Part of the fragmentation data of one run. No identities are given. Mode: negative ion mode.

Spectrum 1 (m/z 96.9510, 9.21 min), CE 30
78.958 <100>

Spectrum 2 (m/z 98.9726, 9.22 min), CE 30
80.962 <100>
78.958 <39>
98.973 <25>

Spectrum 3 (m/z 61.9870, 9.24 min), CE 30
61.987 <100>

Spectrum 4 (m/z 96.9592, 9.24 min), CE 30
78.958 <100>

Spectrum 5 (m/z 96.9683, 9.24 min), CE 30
78.958 <100>
96.968 <16>

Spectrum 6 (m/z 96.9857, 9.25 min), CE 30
78.958 <100>

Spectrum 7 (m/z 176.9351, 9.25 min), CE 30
78.958 <100>
176.935 <35>
158.925 <32>

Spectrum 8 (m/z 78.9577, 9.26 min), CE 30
78.958 <100>

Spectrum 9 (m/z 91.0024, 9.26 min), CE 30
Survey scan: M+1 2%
62.937 <100>
67.091 <91>
71.079 <84>
83.868 <79>
60.929 <75>
72.038 <72>
66.999 <70>
64.013 <69>
79.913 <68>
56.900 <66>
83.985 <60>

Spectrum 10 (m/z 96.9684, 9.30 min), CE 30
78.958 <100>
96.968 <15>

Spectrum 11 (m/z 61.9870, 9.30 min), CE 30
61.987 <100>

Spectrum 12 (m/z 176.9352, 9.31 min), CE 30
78.958 <100>
176.935 <35>
158.925 <33>

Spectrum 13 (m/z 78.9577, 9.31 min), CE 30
78.958 <100>

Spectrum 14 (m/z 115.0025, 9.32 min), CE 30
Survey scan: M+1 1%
71.012 <100>
115.002 <13>
51.732 <11>
90.000 <10>
57.137 <10>
108.588 <10>
77.759 <10>
82.171 <10>

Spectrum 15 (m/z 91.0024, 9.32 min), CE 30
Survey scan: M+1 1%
63.645 <100>
85.763 <97>
65.796 <85>
68.149 <81>

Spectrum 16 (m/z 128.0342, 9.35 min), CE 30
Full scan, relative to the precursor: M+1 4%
128.034 <100>
84.167 <2>

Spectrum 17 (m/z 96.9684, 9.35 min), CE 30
78.958 <100>
96.968 <16>

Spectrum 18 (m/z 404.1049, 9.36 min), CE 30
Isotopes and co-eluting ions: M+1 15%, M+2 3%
61.987 <100>

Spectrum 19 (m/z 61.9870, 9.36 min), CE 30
61.987 <100>

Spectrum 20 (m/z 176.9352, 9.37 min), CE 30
78.958 <100>
176.935 <41>
158.925 <34>
59.013 <5>

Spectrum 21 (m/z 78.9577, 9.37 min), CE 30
78.958 <100>

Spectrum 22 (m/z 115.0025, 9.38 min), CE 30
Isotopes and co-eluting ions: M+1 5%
71.013 <100>
115.003 <15>
52.355 <4>
91.207 <4>
57.542 <4>
86.799 <4>
89.831 <3>

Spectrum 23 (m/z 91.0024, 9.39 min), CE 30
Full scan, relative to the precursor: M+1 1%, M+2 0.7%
50.487 <100>
53.259 <98>
51.254 <94>

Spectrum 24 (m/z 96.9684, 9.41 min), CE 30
78.958 <100>
96.968 <16>

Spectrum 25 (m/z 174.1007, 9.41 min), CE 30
132.085 <100>
131.082 <36>
157.081 <6>

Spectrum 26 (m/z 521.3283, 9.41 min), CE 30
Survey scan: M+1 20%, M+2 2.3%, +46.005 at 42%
173.104 <100>
131.082 <21>

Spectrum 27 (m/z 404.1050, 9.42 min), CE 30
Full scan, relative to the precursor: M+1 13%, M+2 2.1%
61.987 <100>

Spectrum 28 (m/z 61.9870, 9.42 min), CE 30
61.987 <100>

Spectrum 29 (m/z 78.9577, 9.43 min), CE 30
78.958 <100>

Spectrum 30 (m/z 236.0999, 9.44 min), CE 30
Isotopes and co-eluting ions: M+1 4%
61.987 <100>

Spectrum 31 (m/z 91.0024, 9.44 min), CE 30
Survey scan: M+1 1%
60.660 <100>
85.892 <91>
61.406 <81>

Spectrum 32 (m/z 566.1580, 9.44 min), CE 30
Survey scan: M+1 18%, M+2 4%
61.987 <100>

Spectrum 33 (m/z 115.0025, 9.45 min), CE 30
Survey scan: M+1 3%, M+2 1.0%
71.013 <100>
73.574 <4>
52.204 <4>
95.293 <4>

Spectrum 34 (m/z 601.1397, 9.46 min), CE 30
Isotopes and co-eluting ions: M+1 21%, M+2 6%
96.968 <100>
78.958 <24>
601.139 <6>

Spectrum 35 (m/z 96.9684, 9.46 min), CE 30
78.958 <100>
96.968 <17>

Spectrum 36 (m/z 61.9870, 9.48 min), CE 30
61.987 <100>

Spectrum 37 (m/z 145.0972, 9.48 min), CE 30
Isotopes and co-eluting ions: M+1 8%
145.097 <100>
97.076 <1>
54.034 <1>

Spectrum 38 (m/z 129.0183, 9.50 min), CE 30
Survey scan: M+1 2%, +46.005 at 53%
57.033 <100>
85.028 <34>

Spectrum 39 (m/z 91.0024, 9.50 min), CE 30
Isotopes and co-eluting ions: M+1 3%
62.898 <100>
66.936 <81>

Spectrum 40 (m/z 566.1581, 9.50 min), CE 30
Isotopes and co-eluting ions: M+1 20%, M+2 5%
61.987 <100>

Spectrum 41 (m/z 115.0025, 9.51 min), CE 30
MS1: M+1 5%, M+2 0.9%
71.013 <100>
115.003 <7>
84.339 <4>
59.308 <4>
66.425 <4>

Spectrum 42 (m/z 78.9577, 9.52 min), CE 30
78.958 <100>

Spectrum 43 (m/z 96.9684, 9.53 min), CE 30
78.958 <100>
96.968 <16>

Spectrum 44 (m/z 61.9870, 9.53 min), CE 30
61.987 <100>

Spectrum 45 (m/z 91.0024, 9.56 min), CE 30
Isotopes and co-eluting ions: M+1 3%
55.190 <100>
54.742 <95>
64.096 <92>
54.055 <91>

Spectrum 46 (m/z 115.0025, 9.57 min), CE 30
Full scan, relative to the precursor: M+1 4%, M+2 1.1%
71.013 <100>
115.003 <14>

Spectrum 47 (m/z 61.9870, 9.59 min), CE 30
61.987 <100>

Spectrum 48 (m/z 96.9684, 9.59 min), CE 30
78.958 <100>
96.968 <16>

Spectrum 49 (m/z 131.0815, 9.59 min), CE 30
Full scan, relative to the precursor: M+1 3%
131.081 <100>
65.522 <5>

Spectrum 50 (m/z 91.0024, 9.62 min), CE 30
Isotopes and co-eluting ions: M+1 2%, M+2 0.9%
86.888 <100>
56.315 <85>
50.436 <77>

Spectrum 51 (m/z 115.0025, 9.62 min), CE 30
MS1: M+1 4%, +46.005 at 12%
71.013 <100>
70.704 <6>
51.871 <6>
110.096 <6>
57.982 <6>

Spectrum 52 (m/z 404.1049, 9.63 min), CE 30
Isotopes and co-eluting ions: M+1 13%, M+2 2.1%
61.987 <100>

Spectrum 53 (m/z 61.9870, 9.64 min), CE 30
61.987 <100>

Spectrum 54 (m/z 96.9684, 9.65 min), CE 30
78.958 <100>
96.968 <16>

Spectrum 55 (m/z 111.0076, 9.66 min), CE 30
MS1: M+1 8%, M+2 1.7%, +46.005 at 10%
111.008 <100>
67.018 <36>
57.413 <6>
83.264 <5>
108.297 <5>
87.433 <5>

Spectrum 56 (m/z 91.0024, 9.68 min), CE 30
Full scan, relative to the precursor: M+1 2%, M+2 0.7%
72.742 <100>
80.498 <100>

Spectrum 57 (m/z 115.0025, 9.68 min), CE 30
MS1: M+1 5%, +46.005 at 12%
71.012 <100>
115.002 <8>
52.079 <7>
93.578 <5>
53.636 <5>

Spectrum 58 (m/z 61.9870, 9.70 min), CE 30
61.987 <100>

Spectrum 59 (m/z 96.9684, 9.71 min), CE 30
78.958 <100>
96.968 <14>

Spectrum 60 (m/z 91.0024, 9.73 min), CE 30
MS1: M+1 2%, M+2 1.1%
63.896 <100>
55.317 <89>

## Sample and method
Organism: Arabidopsis thaliana
Mass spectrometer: Thermo Q Exactive HF hybrid Orbitrap
Material: plant tissue
Method: HILIC amide, negative mode
Study: Arabidopsis Nit1 knockout metabolomics
